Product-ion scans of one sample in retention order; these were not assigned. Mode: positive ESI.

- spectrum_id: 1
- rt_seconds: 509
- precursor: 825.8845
|Peak m/z|I|
|---|---|
|686.440|3388|
|687.445|1114|
|802.887|4526|
|803.221|5746|
|803.554|3779|
|803.890|2217|
|804.225|784|
|821.899|646|
|822.234|6425|
|822.569|9999|
|822.903|7206|
|823.236|3750|
|823.574|1549|
|823.911|671|
$$$$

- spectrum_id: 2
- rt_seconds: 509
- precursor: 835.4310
|Peak m/z|I|
|---|---|
|685.436|9999|
|686.440|4270|
|687.442|979|
|803.220|324|
|803.554|217|
|803.893|262|
|831.567|233|
|831.898|241|
|832.233|388|
|832.563|250|
$$$$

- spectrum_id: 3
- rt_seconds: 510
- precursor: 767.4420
|Peak m/z|I|
|---|---|
|102.099|2654|
|103.105|206|
|685.437|9999|
|686.440|4875|
|687.448|1081|
|688.449|210|
|703.450|210|
$$$$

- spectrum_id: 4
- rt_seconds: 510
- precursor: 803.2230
|Peak m/z|I|
|---|---|
|117.065|87|
|389.245|104|
|409.261|113|
|438.283|87|
|467.304|119|
|496.327|115|
|525.347|79|
|554.372|83|
|563.372|86|
|583.389|84|
|783.534|143|
|783.873|114|
|795.543|88|
|803.222|9999|
$$$$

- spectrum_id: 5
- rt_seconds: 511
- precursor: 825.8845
|Peak m/z|I|
|---|---|
|686.441|2746|
|687.445|709|
|802.886|4736|
|803.221|6039|
|803.558|3693|
|803.891|2203|
|804.226|880|
|821.897|625|
|822.234|6581|
|822.568|9999|
|822.904|6596|
|823.238|3576|
|823.576|1462|
|823.904|629|
$$$$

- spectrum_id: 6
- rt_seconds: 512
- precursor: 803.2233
|Peak m/z|I|
|---|---|
|117.065|101|
|175.112|90|
|186.104|107|
|409.259|111|
|447.290|82|
|467.303|118|
|496.328|119|
|525.346|130|
|554.374|97|
|583.391|79|
|783.284|97|
|783.533|94|
|783.774|101|
|803.222|9999|
$$$$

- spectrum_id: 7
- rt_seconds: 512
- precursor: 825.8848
|Peak m/z|I|
|---|---|
|686.440|1355|
|687.445|499|
|802.887|5107|
|803.223|6562|
|803.557|4504|
|803.891|2622|
|804.223|1081|
|821.897|690|
|822.235|7099|
|822.570|9999|
|822.905|7646|
|823.239|4138|
|823.572|1665|
|823.907|705|
$$$$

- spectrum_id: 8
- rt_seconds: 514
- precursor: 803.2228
|Peak m/z|I|
|---|---|
|409.260|108|
|438.282|108|
|447.291|85|
|467.306|82|
|496.327|113|
|525.346|96|
|554.872|75|
|583.390|93|
|699.480|78|
|758.015|80|
|783.026|79|
|783.278|91|
|783.534|157|
|803.222|9999|
$$$$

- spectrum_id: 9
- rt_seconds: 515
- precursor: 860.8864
|Peak m/z|I|
|---|---|
|802.886|8149|
|803.220|9999|
|803.557|7465|
|803.893|3227|
|804.225|1493|
|804.563|694|
|837.240|803|
|837.578|965|
|840.083|1092|
|840.335|2566|
|840.584|2837|
|840.832|1462|
|841.089|1131|
|841.581|896|
$$$$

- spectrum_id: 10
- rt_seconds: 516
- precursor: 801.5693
|Peak m/z|I|
|---|---|
|409.260|5693|
|438.284|6835|
|438.792|5678|
|467.306|7626|
|496.325|8329|
|525.350|6274|
|757.512|5693|
|758.012|5746|
|783.286|8134|
|783.530|9999|
|783.777|9647|
|798.032|7328|
|798.290|8451|
|798.539|9472|
$$$$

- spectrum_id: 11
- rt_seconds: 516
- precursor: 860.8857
|Peak m/z|I|
|---|---|
|802.888|5585|
|803.223|9999|
|803.556|5605|
|803.890|3091|
|804.225|1434|
|836.911|738|
|837.242|915|
|837.579|716|
|840.082|1135|
|840.334|2051|
|840.584|2438|
|840.832|1183|
|841.082|634|
|841.580|1026|
$$$$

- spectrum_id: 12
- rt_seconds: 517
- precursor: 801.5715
|Peak m/z|I|
|---|---|
|157.081|5156|
|380.234|5683|
|409.260|7148|
|438.285|9999|
|467.302|5546|
|496.329|6166|
|525.348|5468|
|783.031|9110|
|783.535|7304|
|783.784|5454|
|797.873|6572|
|798.043|6869|
|798.294|8163|
|798.538|6074|
$$$$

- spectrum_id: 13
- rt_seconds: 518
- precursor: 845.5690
|Peak m/z|I|
|---|---|
|802.890|3051|
|803.223|4980|
|803.556|2123|
|821.561|1650|
|821.900|2333|
|822.236|9779|
|822.571|9999|
|822.906|6152|
|823.239|2756|
|823.573|1660|
|841.583|2293|
|841.916|5004|
|842.255|5136|
|842.582|2514|
$$$$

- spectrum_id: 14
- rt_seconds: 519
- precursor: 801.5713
|Peak m/z|I|
|---|---|
|438.280|8564|
|447.289|6835|
|467.303|8534|
|496.327|7563|
|757.759|6093|
|758.013|6835|
|783.029|9999|
|783.278|7758|
|783.537|8647|
|783.779|5912|
|798.046|8466|
|798.289|7216|
|798.541|8202|
|799.525|6391|
$$$$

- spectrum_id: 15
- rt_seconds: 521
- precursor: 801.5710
|Peak m/z|I|
|---|---|
|157.080|4775|
|389.242|4284|
|438.282|6601|
|467.304|5068|
|525.347|4868|
|583.390|4484|
|757.518|3874|
|757.766|3850|
|783.279|6850|
|783.527|9999|
|783.772|5502|
|798.290|6786|
|798.542|6972|
|799.036|4365|
$$$$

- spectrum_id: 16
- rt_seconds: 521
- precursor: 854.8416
|Peak m/z|I|
|---|---|
|802.888|7631|
|803.221|9999|
|803.557|7172|
|803.889|2160|
|840.079|2119|
|840.333|2910|
|840.584|3278|
|840.834|2224|
|841.085|1609|
|851.591|5556|
|851.919|4965|
|852.255|3886|
|852.584|2810|
|854.840|5151|
$$$$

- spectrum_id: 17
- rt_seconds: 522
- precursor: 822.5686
|Peak m/z|I|
|---|---|
|158.132|415|
|685.438|1240|
|686.440|402|
|802.888|2790|
|803.222|3769|
|803.555|2322|
|803.892|1048|
|804.225|402|
|819.555|506|
|819.805|619|
|820.054|671|
|820.303|600|
|820.553|366|
|822.569|9999|
$$$$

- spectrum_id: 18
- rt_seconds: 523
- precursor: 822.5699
|Peak m/z|I|
|---|---|
|158.132|375|
|685.434|1136|
|686.439|366|
|802.889|2795|
|803.222|3181|
|803.558|2121|
|803.891|985|
|804.220|390|
|819.554|506|
|819.800|638|
|820.053|740|
|820.300|619|
|820.556|438|
|822.570|9999|
$$$$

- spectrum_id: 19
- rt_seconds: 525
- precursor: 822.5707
|Peak m/z|I|
|---|---|
|158.131|228|
|685.437|856|
|686.443|378|
|802.892|2217|
|803.223|2580|
|803.558|1632|
|803.893|777|
|804.227|341|
|819.557|438|
|819.802|743|
|820.054|599|
|820.303|465|
|820.555|389|
|822.571|9999|
$$$$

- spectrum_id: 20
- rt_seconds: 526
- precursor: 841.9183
|Peak m/z|I|
|---|---|
|803.221|735|
|821.557|768|
|821.903|767|
|822.237|7026|
|822.570|7436|
|822.905|4785|
|823.238|2568|
|823.570|1289|
|837.909|613|
|838.248|862|
|838.574|645|
|840.083|5512|
|840.332|9999|
|841.919|7670|
$$$$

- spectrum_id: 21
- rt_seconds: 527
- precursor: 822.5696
|Peak m/z|I|
|---|---|
|158.132|246|
|685.436|796|
|686.438|290|
|802.887|1874|
|803.221|2035|
|803.557|1492|
|803.889|699|
|804.228|332|
|819.557|359|
|819.803|682|
|820.053|716|
|820.307|527|
|820.558|249|
|822.569|9999|
$$$$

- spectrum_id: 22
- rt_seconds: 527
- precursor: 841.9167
|Peak m/z|I|
|---|---|
|794.782|463|
|821.563|496|
|821.896|757|
|822.236|6381|
|822.569|7406|
|822.905|5170|
|823.239|2385|
|823.573|1240|
|837.911|511|
|838.245|784|
|838.572|481|
|840.080|5371|
|840.332|9999|
|841.919|8193|
$$$$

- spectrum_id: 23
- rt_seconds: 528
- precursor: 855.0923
|Peak m/z|I|
|---|---|
|802.887|9508|
|803.222|9663|
|803.556|7718|
|803.887|2992|
|837.578|2532|
|840.080|5082|
|840.330|8163|
|840.583|7232|
|840.833|5193|
|851.585|8654|
|851.919|8964|
|852.251|5695|
|852.589|5274|
|855.093|9999|
$$$$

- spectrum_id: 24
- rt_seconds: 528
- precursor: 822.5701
|Peak m/z|I|
|---|---|
|158.131|259|
|685.437|736|
|686.442|274|
|802.888|1586|
|803.223|1608|
|803.557|1260|
|803.889|553|
|804.225|236|
|819.556|433|
|819.805|621|
|820.054|620|
|820.302|584|
|820.555|273|
|822.570|9999|
$$$$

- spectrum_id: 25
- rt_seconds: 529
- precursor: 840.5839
|Peak m/z|I|
|---|---|
|819.805|1144|
|820.054|1198|
|822.236|6554|
|822.570|7905|
|822.905|5056|
|823.241|2346|
|823.567|937|
|836.909|3680|
|837.244|8349|
|837.580|6217|
|837.914|2916|
|838.244|1032|
|838.576|1077|
|840.583|9999|
$$$$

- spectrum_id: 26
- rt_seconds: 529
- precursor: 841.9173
|Peak m/z|I|
|---|---|
|803.218|632|
|821.563|821|
|821.901|737|
|822.234|6344|
|822.570|8285|
|822.904|5760|
|823.240|2373|
|823.570|1617|
|837.916|550|
|838.243|970|
|838.576|498|
|840.081|5685|
|840.332|9999|
|841.917|9202|
$$$$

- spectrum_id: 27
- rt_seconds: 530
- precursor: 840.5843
|Peak m/z|I|
|---|---|
|794.791|715|
|819.805|931|
|820.054|765|
|822.237|6308|
|822.571|8232|
|822.905|4599|
|823.240|1900|
|836.909|4677|
|837.245|7597|
|837.579|5317|
|837.915|3227|
|838.251|1339|
|838.583|878|
|840.585|9999|
$$$$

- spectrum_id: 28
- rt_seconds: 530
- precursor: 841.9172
|Peak m/z|I|
|---|---|
|496.326|445|
|803.223|665|
|803.557|549|
|821.898|796|
|822.236|6908|
|822.570|9620|
|822.907|5176|
|823.239|2478|
|823.575|1277|
|837.918|605|
|838.248|580|
|840.082|5892|
|840.334|9849|
|841.918|9999|
$$$$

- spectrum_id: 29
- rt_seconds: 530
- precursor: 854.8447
|Peak m/z|I|
|---|---|
|802.890|8061|
|803.222|8930|
|803.560|6318|
|840.081|4155|
|840.332|7968|
|840.584|7031|
|840.834|5742|
|841.092|2561|
|851.341|2243|
|851.585|8222|
|851.921|8075|
|852.256|5571|
|852.590|5029|
|854.843|9999|
$$$$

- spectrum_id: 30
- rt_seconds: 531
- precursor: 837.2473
|Peak m/z|I|
|---|---|
|438.283|934|
|685.438|7304|
|686.440|3032|
|794.034|922|
|794.290|1252|
|819.553|1024|
|819.809|1238|
|820.053|1979|
|820.308|1470|
|834.314|1214|
|834.566|1127|
|834.806|1449|
|835.065|1504|
|837.245|9999|
$$$$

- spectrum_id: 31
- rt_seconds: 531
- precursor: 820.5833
|Peak m/z|I|
|---|---|
|158.133|2649|
|438.281|1525|
|467.305|2135|
|496.325|1603|
|505.327|1484|
|685.439|7284|
|686.440|3869|
|783.533|1898|
|802.889|9999|
|803.222|9657|
|803.557|5537|
|803.894|3376|
|817.562|3037|
|818.241|1543|
$$$$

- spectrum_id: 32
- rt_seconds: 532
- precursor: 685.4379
|Peak m/z|I|
|---|---|
|684.463|52|
|685.437|9999|
$$$$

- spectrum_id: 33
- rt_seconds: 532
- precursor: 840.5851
|Peak m/z|I|
|---|---|
|819.804|1132|
|820.059|916|
|821.563|813|
|822.235|7085|
|822.570|9994|
|822.907|4505|
|823.239|2644|
|823.570|1066|
|836.910|5193|
|837.246|6786|
|837.581|6385|
|837.914|2659|
|838.251|1615|
|840.584|9999|
$$$$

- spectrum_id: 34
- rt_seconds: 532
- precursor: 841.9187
|Peak m/z|I|
|---|---|
|802.895|417|
|821.561|632|
|821.894|648|
|822.237|6137|
|822.569|7963|
|822.904|4692|
|823.238|2639|
|823.570|1341|
|837.917|570|
|838.243|772|
|838.578|414|
|840.081|4253|
|840.333|8871|
|841.917|9999|
$$$$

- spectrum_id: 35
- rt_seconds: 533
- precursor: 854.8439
|Peak m/z|I|
|---|---|
|802.887|6094|
|803.222|7776|
|803.558|4947|
|836.910|2608|
|840.079|2476|
|840.335|5444|
|840.588|5329|
|840.836|4553|
|841.080|3089|
|851.589|6014|
|851.923|5024|
|852.257|4513|
|852.586|2829|
|854.846|9999|
$$$$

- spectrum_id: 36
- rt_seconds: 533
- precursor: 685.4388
|Peak m/z|I|
|---|---|
|685.438|9999|
$$$$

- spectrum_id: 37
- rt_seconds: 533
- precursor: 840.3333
|Peak m/z|I|
|---|---|
|819.799|1305|
|820.053|1256|
|820.309|1005|
|822.237|9351|
|822.570|8838|
|822.905|5658|
|823.241|1800|
|823.571|1445|
|836.915|6070|
|837.248|8446|
|837.581|6788|
|837.916|4095|
|838.247|1808|
|840.333|9999|
$$$$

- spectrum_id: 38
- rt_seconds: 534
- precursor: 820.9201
|Peak m/z|I|
|---|---|
|158.132|2254|
|438.282|2064|
|496.327|2151|
|525.347|2032|
|685.439|6441|
|686.444|2978|
|783.283|1955|
|783.535|2058|
|783.781|2275|
|802.888|7899|
|803.222|9999|
|803.557|5041|
|803.889|1980|
|817.561|2626|
$$$$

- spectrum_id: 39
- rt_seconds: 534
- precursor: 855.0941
|Peak m/z|I|
|---|---|
|802.886|4265|
|803.226|6030|
|803.554|3183|
|836.911|2204|
|837.247|2663|
|840.082|3652|
|840.332|4848|
|840.582|5825|
|840.834|3540|
|851.589|6293|
|851.923|4340|
|852.258|2447|
|852.580|2719|
|855.093|9999|
$$$$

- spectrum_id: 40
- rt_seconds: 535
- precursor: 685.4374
|Peak m/z|I|
|---|---|
|685.436|9999|
$$$$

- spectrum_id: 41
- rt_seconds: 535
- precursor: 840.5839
|Peak m/z|I|
|---|---|
|794.536|911|
|819.805|1225|
|820.054|1269|
|822.235|8251|
|822.569|9911|
|822.903|6576|
|823.237|2362|
|823.574|1055|
|836.909|4284|
|837.243|8256|
|837.577|6591|
|837.915|2566|
|838.252|1799|
|840.583|9999|
$$$$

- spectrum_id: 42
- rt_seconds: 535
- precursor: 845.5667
|Peak m/z|I|
|---|---|
|802.888|517|
|821.895|653|
|822.236|6860|
|822.570|8896|
|822.903|6835|
|823.237|3471|
|823.570|1466|
|841.582|3628|
|841.918|9999|
|842.250|9530|
|842.585|4436|
|842.918|2585|
|843.268|848|
|845.574|775|
$$$$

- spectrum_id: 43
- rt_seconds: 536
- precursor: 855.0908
|Peak m/z|I|
|---|---|
|802.887|6530|
|803.223|5308|
|803.552|4188|
|822.905|2561|
|840.080|5482|
|840.334|8034|
|840.583|9939|
|840.834|7261|
|841.082|4005|
|851.587|8687|
|851.920|5410|
|852.256|4194|
|852.583|3100|
|855.095|9999|
$$$$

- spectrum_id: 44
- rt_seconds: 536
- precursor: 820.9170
|Peak m/z|I|
|---|---|
|158.132|2328|
|409.262|1927|
|447.289|2033|
|496.327|2429|
|525.347|1999|
|685.435|7865|
|686.442|3190|
|783.025|1943|
|783.774|2179|
|802.889|6935|
|803.222|9999|
|803.557|5032|
|805.294|1932|
|817.556|2564|
$$$$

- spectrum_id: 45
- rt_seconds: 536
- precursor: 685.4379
|Peak m/z|I|
|---|---|
|685.437|9999|
$$$$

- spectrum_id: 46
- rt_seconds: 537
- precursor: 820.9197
|Peak m/z|I|
|---|---|
|158.133|3425|
|438.279|3478|
|467.301|2568|
|496.327|3653|
|525.345|2936|
|685.435|9243|
|686.439|6843|
|783.526|2501|
|802.889|8093|
|803.221|9999|
|803.559|7393|
|803.893|2176|
|805.301|2197|
|808.796|2223|
$$$$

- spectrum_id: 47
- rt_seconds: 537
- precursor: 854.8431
|Peak m/z|I|
|---|---|
|803.224|3645|
|803.558|4223|
|840.082|3803|
|840.330|8105|
|840.583|8720|
|840.835|5707|
|841.084|3984|
|851.251|2284|
|851.340|2739|
|851.585|6933|
|851.923|4462|
|852.249|2802|
|852.584|2702|
|854.841|9999|
$$$$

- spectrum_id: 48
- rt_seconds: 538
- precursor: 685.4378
|Peak m/z|I|
|---|---|
|172.959|58|
|685.438|9999|
$$$$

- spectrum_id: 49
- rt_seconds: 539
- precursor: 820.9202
|Peak m/z|I|
|---|---|
|158.132|4871|
|409.258|2385|
|438.281|5491|
|467.303|3489|
|496.325|2391|
|525.351|2670|
|554.370|2498|
|685.438|9999|
|686.441|6129|
|783.280|2661|
|783.531|2918|
|802.892|7240|
|803.223|7586|
|803.560|5061|
$$$$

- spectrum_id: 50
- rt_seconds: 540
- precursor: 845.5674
|Peak m/z|I|
|---|---|
|803.226|401|
|822.236|7470|
|822.571|9740|
|822.906|7109|
|823.239|3266|
|823.575|1694|
|823.906|512|
|841.583|3806|
|841.918|9999|
|842.253|8886|
|842.586|5371|
|842.923|2179|
|843.257|799|
|845.576|717|
$$$$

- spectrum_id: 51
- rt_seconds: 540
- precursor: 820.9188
|Peak m/z|I|
|---|---|
|158.133|4159|
|175.115|2743|
|438.283|3382|
|447.287|2650|
|467.301|3643|
|496.326|2872|
|525.348|3704|
|685.437|9999|
|686.438|6299|
|783.282|4299|
|802.888|6909|
|803.228|5800|
|803.561|4652|
|808.793|3173|
$$$$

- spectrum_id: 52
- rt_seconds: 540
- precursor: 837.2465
|Peak m/z|I|
|---|---|
|438.280|1167|
|685.436|6401|
|686.441|2207|
|794.531|1090|
|819.562|1420|
|819.800|1295|
|820.054|2058|
|820.303|1258|
|834.063|1527|
|834.314|2812|
|834.562|2505|
|834.812|2149|
|835.059|1456|
|837.247|9999|
$$$$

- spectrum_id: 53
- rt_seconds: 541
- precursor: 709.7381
|Peak m/z|I|
|---|---|
|176.044|1252|
|186.976|1117|
|254.968|1252|
|551.333|2851|
|559.521|1098|
|607.391|3072|
|608.388|1204|
|663.447|3717|
|706.470|2224|
|706.733|2350|
|706.984|2638|
|707.226|1493|
|707.485|1801|
|709.738|9999|
$$$$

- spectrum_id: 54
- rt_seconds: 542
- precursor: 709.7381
|Peak m/z|I|
|---|---|
|240.951|1533|
|254.967|751|
|495.265|1164|
|551.323|1016|
|607.391|1798|
|608.392|1355|
|663.456|1422|
|664.459|917|
|691.969|757|
|706.484|1570|
|706.730|2839|
|706.976|3164|
|707.230|1337|
|709.736|9999|
$$$$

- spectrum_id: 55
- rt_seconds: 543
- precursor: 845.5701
|Peak m/z|I|
|---|---|
|685.436|379|
|822.237|7084|
|822.571|8774|
|822.906|6342|
|823.238|3335|
|823.573|1863|
|823.909|598|
|841.584|3576|
|841.918|9999|
|842.254|8866|
|842.586|4619|
|842.923|1888|
|843.248|561|
|845.569|743|
$$$$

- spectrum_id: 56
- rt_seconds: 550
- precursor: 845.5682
|Peak m/z|I|
|---|---|
|809.042|601|
|822.235|6523|
|822.569|7987|
|822.902|5414|
|823.238|2944|
|823.572|1489|
|823.909|574|
|841.579|2973|
|841.916|9999|
|842.252|8666|
|842.586|4431|
|842.924|1802|
|843.257|942|
|845.574|760|
$$$$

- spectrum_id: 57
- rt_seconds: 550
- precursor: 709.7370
|Peak m/z|I|
|---|---|
|158.944|658|
|214.952|1124|
|254.969|974|
|409.257|816|
|551.330|1673|
|607.399|1324|
|663.451|1066|
|695.457|983|
|706.475|2507|
|706.727|2773|
|706.978|1290|
|707.224|1715|
|707.484|1016|
|709.739|9999|
$$$$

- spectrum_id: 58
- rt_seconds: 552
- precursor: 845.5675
|Peak m/z|I|
|---|---|
|809.043|359|
|822.234|5239|
|822.568|7079|
|822.905|4909|
|823.236|2423|
|823.573|1096|
|823.914|429|
|841.582|3137|
|841.917|9999|
|842.250|8471|
|842.586|4997|
|842.918|2291|
|843.250|710|
|845.571|746|
$$$$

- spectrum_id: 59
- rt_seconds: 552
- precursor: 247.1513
|Peak m/z|I|
|---|---|
|107.033|1117|
|124.061|9999|
|125.065|492|
|148.063|2113|
|165.092|1027|
$$$$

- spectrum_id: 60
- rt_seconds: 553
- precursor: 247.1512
|Peak m/z|I|
|---|---|
|83.030|699|
|107.032|1036|
|124.060|9999|
|125.063|555|
|148.062|1627|
|165.093|618|
|184.872|242|
|189.096|288|
$$$$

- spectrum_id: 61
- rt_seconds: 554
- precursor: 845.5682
|Peak m/z|I|
|---|---|
|809.048|641|
|822.236|5527|
|822.567|8315|
|822.901|6913|
|823.234|2649|
|823.576|994|
|823.902|613|
|841.584|3051|
|841.915|9999|
|842.252|9843|
|842.585|5029|
|842.920|2375|
|843.254|742|
|845.574|1670|
$$$$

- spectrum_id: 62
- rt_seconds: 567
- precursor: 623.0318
|Peak m/z|I|
|---|---|
|289.930|843|
|331.944|1197|
|351.950|1118|
|393.964|2946|
|413.971|1826|
|415.966|1614|
|455.983|2286|
|457.980|976|
|475.990|2822|
|477.985|4305|
|540.004|9999|
|541.007|977|
|558.014|3704|
|623.032|8675|
$$$$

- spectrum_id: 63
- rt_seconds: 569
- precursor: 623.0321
|Peak m/z|I|
|---|---|
|289.931|815|
|331.942|1350|
|351.952|980|
|393.963|2508|
|413.971|1687|
|415.967|1376|
|455.983|2130|
|457.979|675|
|475.990|2459|
|477.985|3865|
|540.003|9999|
|541.006|1064|
|558.016|3570|
|623.031|7725|
$$$$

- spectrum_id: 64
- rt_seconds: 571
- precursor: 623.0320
|Peak m/z|I|
|---|---|
|289.929|708|
|331.944|1389|
|351.951|757|
|393.964|2479|
|413.970|1608|
|415.966|1491|
|455.983|2077|
|457.978|745|
|475.989|2402|
|477.985|3842|
|540.003|9999|
|541.006|1052|
|558.014|3300|
|623.031|7551|
$$$$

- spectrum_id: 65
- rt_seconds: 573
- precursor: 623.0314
|Peak m/z|I|
|---|---|
|289.931|640|
|329.949|608|
|331.943|1464|
|351.951|950|
|393.963|2345|
|413.971|1347|
|415.966|1518|
|455.983|2150|
|475.990|2242|
|477.986|3859|
|540.004|9999|
|541.006|858|
|558.015|3369|
|623.031|7043|
$$$$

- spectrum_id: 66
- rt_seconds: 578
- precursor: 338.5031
|Peak m/z|I|
|---|---|
|70.031|2917|
|84.049|2561|
|98.947|4433|
|110.044|7402|
|116.960|2007|
|120.055|1399|
|129.076|2049|
|134.972|1216|
|147.090|3530|
|244.151|4123|
|256.950|3100|
|266.147|1572|
|274.962|5004|
|292.973|9999|
$$$$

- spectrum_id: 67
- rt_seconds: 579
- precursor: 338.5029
|Peak m/z|I|
|---|---|
|70.031|1953|
|84.050|1922|
|98.946|4375|
|110.043|9106|
|116.959|2361|
|120.054|1997|
|129.077|3154|
|130.061|1545|
|147.090|1643|
|217.115|1904|
|244.152|4868|
|256.951|3198|
|274.962|3733|
|292.973|9999|
$$$$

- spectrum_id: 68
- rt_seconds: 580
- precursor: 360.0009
|Peak m/z|I|
|---|---|
|98.946|2688|
|110.044|1913|
|120.054|538|
|134.972|812|
|216.931|1640|
|234.942|1257|
|252.955|892|
|256.952|6186|
|274.962|5580|
|275.968|534|
|278.958|715|
|292.973|9999|
|293.978|790|
|317.048|892|
$$$$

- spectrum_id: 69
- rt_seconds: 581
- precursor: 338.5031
|Peak m/z|I|
|---|---|
|70.032|2412|
|84.049|2578|
|98.946|3545|
|110.044|9999|
|116.959|2358|
|120.054|1794|
|129.077|1905|
|147.089|2558|
|217.117|1587|
|244.150|2394|
|256.951|3127|
|274.961|3996|
|292.972|7802|
|331.109|1295|
$$$$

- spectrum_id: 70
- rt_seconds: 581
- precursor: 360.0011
|Peak m/z|I|
|---|---|
|84.049|1031|
|98.946|2186|
|110.044|2715|
|116.958|1002|
|129.076|931|
|134.972|745|
|216.933|831|
|234.946|1041|
|252.956|1709|
|256.950|4238|
|274.963|7006|
|292.974|9999|
|296.966|763|
|317.048|1131|
$$$$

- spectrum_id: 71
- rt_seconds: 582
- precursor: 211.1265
|Peak m/z|I|
|---|---|
|70.032|3579|
|83.029|2416|
|86.066|1645|
|90.873|2070|
|95.031|1461|
|98.031|3474|
|110.044|9999|
|138.104|5224|
|150.945|1533|
|154.051|3933|
|155.134|1477|
|156.055|1396|
|183.130|2287|
|211.126|3610|
$$$$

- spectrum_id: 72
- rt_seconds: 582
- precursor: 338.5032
|Peak m/z|I|
|---|---|
|70.031|2474|
|84.049|2788|
|98.946|2820|
|110.044|9999|
|116.959|1588|
|120.054|1566|
|129.076|2893|
|130.062|1689|
|147.089|1510|
|176.915|1644|
|244.151|4123|
|256.951|2842|
|274.960|4751|
|292.973|7460|
$$$$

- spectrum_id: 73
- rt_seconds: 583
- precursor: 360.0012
|Peak m/z|I|
|---|---|
|84.050|1034|
|98.946|1777|
|110.044|2890|
|116.958|1072|
|129.077|1741|
|211.098|788|
|216.931|1104|
|234.941|984|
|252.958|1499|
|256.949|4260|
|274.962|4677|
|292.973|9999|
|293.975|1016|
|317.047|1072|
$$$$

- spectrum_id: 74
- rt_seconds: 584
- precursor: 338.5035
|Peak m/z|I|
|---|---|
|70.032|2778|
|84.049|2632|
|98.947|2467|
|110.044|9999|
|116.959|1401|
|120.054|1446|
|129.078|2651|
|130.061|1753|
|147.090|1577|
|244.150|4477|
|256.951|3418|
|274.962|3484|
|292.973|7397|
|331.110|1462|
$$$$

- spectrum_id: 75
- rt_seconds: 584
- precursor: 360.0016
|Peak m/z|I|
|---|---|
|70.032|1643|
|84.050|899|
|98.947|1787|
|110.043|3261|
|116.958|1473|
|129.076|1175|
|148.988|1016|
|216.935|1468|
|250.958|888|
|252.955|1442|
|256.952|3203|
|274.961|6201|
|292.973|9999|
|317.050|1271|
$$$$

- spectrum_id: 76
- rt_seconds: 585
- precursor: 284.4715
|Peak m/z|I|
|---|---|
|70.031|1385|
|98.947|1053|
|110.044|9999|
|115.060|987|
|156.054|3220|
|166.037|862|
|169.078|969|
|207.106|849|
|211.101|4035|
|212.104|918|
|217.090|1119|
|228.129|1111|
|235.103|2265|
|253.115|820|
$$$$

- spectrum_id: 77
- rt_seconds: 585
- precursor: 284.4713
|Peak m/z|I|
|---|---|
|70.032|2597|
|98.946|857|
|110.044|9999|
|111.045|817|
|156.054|5073|
|162.081|1152|
|166.039|1019|
|185.084|871|
|207.105|673|
|211.101|4699|
|217.090|834|
|228.130|1378|
|235.103|3315|
|253.116|857|
$$$$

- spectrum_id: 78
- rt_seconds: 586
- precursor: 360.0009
|Peak m/z|I|
|---|---|
|84.048|1149|
|95.030|1043|
|98.946|2063|
|110.044|4270|
|116.958|1209|
|129.077|1965|
|136.051|1028|
|156.053|1565|
|231.106|1693|
|256.950|4724|
|274.961|9389|
|292.974|9999|
|317.049|2199|
|319.044|1050|
$$$$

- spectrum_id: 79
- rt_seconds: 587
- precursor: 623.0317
|Peak m/z|I|
|---|---|
|289.932|627|
|331.944|1199|
|351.952|952|
|393.964|2070|
|413.970|1386|
|415.966|1229|
|455.983|1876|
|457.981|583|
|475.990|2320|
|477.986|3908|
|540.003|9999|
|541.007|905|
|558.014|3153|
|623.032|7787|
$$$$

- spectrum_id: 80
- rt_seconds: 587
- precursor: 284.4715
|Peak m/z|I|
|---|---|
|70.032|1633|
|93.015|970|
|110.044|9999|
|111.047|886|
|152.046|824|
|156.054|4384|
|162.081|873|
|166.038|931|
|169.076|984|
|185.084|782|
|207.108|788|
|211.101|5248|
|228.129|1388|
|235.102|2668|
$$$$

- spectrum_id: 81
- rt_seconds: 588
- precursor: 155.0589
|Peak m/z|I|
|---|---|
|70.032|1463|
|70.925|1608|
|72.904|9999|
|82.033|1881|
|85.009|841|
|90.918|3427|
|98.030|875|
|98.947|1285|
|116.957|896|
|127.061|1560|
|131.946|1012|
|132.933|3986|
|150.947|3242|
|155.059|1888|
$$$$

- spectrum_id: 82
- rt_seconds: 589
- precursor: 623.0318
|Peak m/z|I|
|---|---|
|289.931|827|
|331.944|1433|
|351.951|954|
|393.964|2572|
|413.971|1598|
|415.967|1575|
|455.982|2161|
|457.978|607|
|475.990|2467|
|477.985|4011|
|540.004|9999|
|541.006|914|
|558.014|3395|
|623.031|7798|
$$$$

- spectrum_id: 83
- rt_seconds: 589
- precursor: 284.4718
|Peak m/z|I|
|---|---|
|70.032|1372|
|110.044|9999|
|112.060|845|
|152.046|859|
|156.054|5527|
|162.081|1173|
|169.079|1033|
|185.083|884|
|207.106|992|
|211.102|5429|
|217.092|982|
|228.128|1199|
|235.103|3405|
|253.114|1183|
$$$$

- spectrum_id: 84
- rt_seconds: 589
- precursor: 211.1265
|Peak m/z|I|
|---|---|
|70.031|2661|
|82.021|701|
|83.029|2347|
|86.066|856|
|93.014|2135|
|95.031|1040|
|98.031|2281|
|110.043|9999|
|114.065|902|
|138.104|2773|
|154.050|2551|
|156.054|684|
|183.129|1031|
|211.126|1974|
$$$$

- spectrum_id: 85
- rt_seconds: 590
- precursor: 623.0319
|Peak m/z|I|
|---|---|
|289.931|862|
|331.944|1402|
|351.951|1121|
|393.964|2410|
|413.971|1614|
|415.966|1447|
|455.983|2116|
|457.979|744|
|475.989|2322|
|477.986|3737|
|540.003|9999|
|541.006|1011|
|558.014|3200|
|623.031|8059|
$$$$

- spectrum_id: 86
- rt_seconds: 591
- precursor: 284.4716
|Peak m/z|I|
|---|---|
|70.032|1242|
|93.015|650|
|110.044|9999|
|152.048|747|
|156.055|3850|
|162.081|981|
|169.077|1171|
|185.085|830|
|207.106|984|
|211.102|4301|
|212.103|647|
|217.091|638|
|228.128|901|
|235.103|2937|
$$$$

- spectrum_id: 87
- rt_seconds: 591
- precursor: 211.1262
|Peak m/z|I|
|---|---|
|70.032|2420|
|81.013|682|
|83.029|1562|
|86.066|565|
|93.015|1396|
|98.030|2357|
|110.043|9999|
|138.104|1883|
|154.051|2961|
|155.132|562|
|156.054|989|
|162.082|1178|
|183.132|737|
|211.128|1356|
$$$$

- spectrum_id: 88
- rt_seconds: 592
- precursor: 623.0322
|Peak m/z|I|
|---|---|
|289.931|928|
|331.944|1588|
|351.951|978|
|393.963|2552|
|413.971|1685|
|415.967|1485|
|455.983|2021|
|457.980|667|
|475.990|2328|
|477.985|3831|
|540.004|9999|
|541.006|903|
|558.014|3283|
|623.031|7641|
$$$$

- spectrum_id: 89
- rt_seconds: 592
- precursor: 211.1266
|Peak m/z|I|
|---|---|
|70.032|5126|
|83.028|1429|
|93.014|1481|
|95.031|1438|
|98.031|1921|
|110.044|9999|
|111.050|911|
|114.064|1710|
|138.103|2602|
|154.052|4245|
|156.055|1283|
|162.081|1749|
|183.128|1809|
|211.125|2215|
$$$$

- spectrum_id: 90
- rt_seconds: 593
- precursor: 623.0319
|Peak m/z|I|
|---|---|
|289.931|825|
|331.944|1463|
|351.951|1036|
|393.964|2545|
|413.970|1541|
|415.966|1547|
|455.983|2188|
|457.979|645|
|475.989|2417|
|477.986|3780|
|540.004|9999|
|541.006|886|
|558.015|3263|
|623.032|7474|
$$$$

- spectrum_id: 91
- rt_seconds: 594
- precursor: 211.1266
|Peak m/z|I|
|---|---|
|70.032|4304|
|83.029|1875|
|93.015|1199|
|95.032|1335|
|98.030|3112|
|110.044|9999|
|114.064|1605|
|132.933|1193|
|138.104|4936|
|154.051|5971|
|156.055|2342|
|162.080|1232|
|183.128|2226|
|211.126|5195|
$$$$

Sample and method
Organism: Paenibacillus
MS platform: impact HD
Treatment: coffee extract
Medium: Nutrient Broth
Material: bacterial culture extract
Time: 48 h
Study: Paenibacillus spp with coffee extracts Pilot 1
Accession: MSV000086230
